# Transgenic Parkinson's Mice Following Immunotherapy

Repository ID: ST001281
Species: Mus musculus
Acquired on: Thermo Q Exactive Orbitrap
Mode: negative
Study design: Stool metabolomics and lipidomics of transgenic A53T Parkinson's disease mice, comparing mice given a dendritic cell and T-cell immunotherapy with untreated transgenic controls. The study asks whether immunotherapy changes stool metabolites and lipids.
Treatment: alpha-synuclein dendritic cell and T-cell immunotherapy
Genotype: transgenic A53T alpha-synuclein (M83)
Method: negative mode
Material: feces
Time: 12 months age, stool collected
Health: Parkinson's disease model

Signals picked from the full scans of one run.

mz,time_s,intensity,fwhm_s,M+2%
356.105,670,1.4e4,4,-
932.732,670,2.5e4,10,-
734.612,671,3.5e4,11,-
665.620,671,1.9e4,12,-
1602.695,671,1.4e4,157,-
736.608,673,4.6e4,11,-
248.919,673,4.0e4,5,-
384.854,673,2.6e4,5,-
520.784,673,2.4e4,3,-
385.010,673,2.0e4,8,-
521.026,673,1.8e4,3,-
668.621,673,1.6e4,10,-
767.110,675,1.5e4,37,-
385.018,676,1.9e4,10,-
901.711,677,1.7e4,11,-
712.647,678,5.0e4,11,-
656.931,679,1.9e4,3,-
713.650,680,2.4e4,11,-
900.707,680,2.8e4,11,-
248.909,680,1.6e4,5,-
249.003,682,3.0e4,8,-
248.995,682,2.6e4,8,-
248.930,682,2.0e4,4,-
248.986,682,1.9e4,9,-
384.984,682,1.4e4,9,-
385.013,682,2.3e4,10,-
521.036,682,1.9e4,14,-
748.608,683,1.4e4,9,-
656.839,683,1.5e4,8,-
248.919,684,3.7e4,9,-
384.856,684,2.6e4,10,-
520.785,684,2.1e4,5,-
248.923,685,3.1e4,8,-
520.798,685,2.3e4,9,-
1034.765,687,5.8e4,13,26
356.105,688,1.8e4,4,-
656.931,689,1.9e4,21,-
778.618,690,1.4e4,13,-
248.936,692,2.2e4,4,-
823.647,692,1.7e4,13,-
